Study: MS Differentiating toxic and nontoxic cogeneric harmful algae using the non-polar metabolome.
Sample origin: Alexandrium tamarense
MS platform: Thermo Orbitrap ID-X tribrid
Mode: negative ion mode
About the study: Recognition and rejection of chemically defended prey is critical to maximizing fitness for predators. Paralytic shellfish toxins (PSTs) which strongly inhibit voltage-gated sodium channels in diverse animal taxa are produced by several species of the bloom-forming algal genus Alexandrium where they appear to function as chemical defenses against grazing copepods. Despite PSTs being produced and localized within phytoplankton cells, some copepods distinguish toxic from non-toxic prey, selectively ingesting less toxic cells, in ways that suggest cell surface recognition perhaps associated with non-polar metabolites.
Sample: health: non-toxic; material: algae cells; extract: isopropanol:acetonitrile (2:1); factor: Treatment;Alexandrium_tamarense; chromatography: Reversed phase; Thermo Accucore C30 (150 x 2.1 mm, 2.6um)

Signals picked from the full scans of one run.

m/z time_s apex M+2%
158.975 470 1.2e5 -
1630.154 471 1.7e5 50
384.935 471 1.1e5 -
452.923 471 1.0e5 -
1703.075 473 2.4e5 86
257.052 475 1.7e5 -
895.704 475 1.1e5 -
747.608 477 4.8e5 -
1644.168 478 1.7e5 61
748.614 479 3.8e5 -
158.975 480 1.2e5 -
1687.080 481 2.3e5 93
1456.029 483 1.3e5 44
1470.044 489 1.1e5 -
174.956 490 1.1e5 -
384.935 493 2.4e5 -
452.923 493 1.9e5 -
1583.086 493 1.0e5 -
355.019 495 1.5e5 -
405.017 496 1.7e5 -
451.039 496 1.1e5 -
949.751 496 1.1e5 -
257.052 496 2.4e5 -
479.091 496 1.8e5 -
419.032 496 1.2e5 -
345.104 497 3.4e5 -
923.735 497 1.4e5 -
387.026 497 1.2e5 -
405.071 497 1.1e5 -
259.002 498 1.5e5 -
323.013 498 1.3e5 -
373.010 499 1.7e5 -
601.029 499 1.2e5 -
250.995 502 1.1e5 -
520.911 503 2.0e5 -
226.995 503 1.1e5 -
588.897 504 1.5e5 -
257.052 509 1.3e5 -
551.034 509 1.0e5 -
483.009 512 1.0e5 -
341.145 514 1.1e5 -
1624.131 515 1.6e5 77
587.013 515 9.7e4 -
569.022 523 1.2e5 -
520.911 529 3.3e5 -
588.897 529 1.9e5 -
442.894 529 1.3e5 -
510.882 529 1.2e5 -
1566.967 532 1.1e5 -
469.030 533 1.6e5 -
180.973 534 3.0e5 -
397.889 536 9.7e4 -
316.948 537 4.8e5 -
384.935 537 4.3e5 -
452.923 538 5.2e5 -
374.906 539 1.4e5 -
291.008 539 1.3e5 -
306.919 539 1.3e5 -
656.885 541 1.7e5 -
442.894 541 1.7e5 -
519.027 541 1.2e5 -
588.897 542 2.9e5 -
578.868 542 1.5e5 -
646.856 542 1.0e5 -
520.911 542 3.8e5 -
423.007 544 1.5e5 -
204.989 546 1.2e5 -
218.989 546 9.8e4 -
158.975 548 1.9e5 -
437.023 549 1.4e5 -
510.882 551 1.6e5 -
455.014 558 1.5e5 -
440.998 562 1.1e5 -
487.020 563 1.4e5 -
308.998 564 1.3e5 -
537.018 564 1.2e5 -
501.036 566 1.0e5 -
505.011 567 1.4e5 -
467.014 567 1.2e5 -
391.001 568 1.5e5 -
551.037 568 1.1e5 -
218.989 568 1.0e5 -
358.994 568 1.2e5 -
565.047 570 9.7e4 -
579.027 571 9.6e4 -
1623.329 572 1.1e5 -
533.043 578 9.7e4 -
368.999 579 1.0e5 -
473.005 582 1.2e5 -
593.082 583 1.3e5 -
432.865 616 9.7e4 -
500.853 628 1.1e5 -
374.906 628 2.1e5 -
706.812 636 9.9e4 -
609.098 651 1.0e5 -
578.868 656 3.6e5 -
512.879 656 1.4e5 -
623.113 660 9.7e4 -
238.932 661 1.1e5 -
646.856 661 3.9e5 -
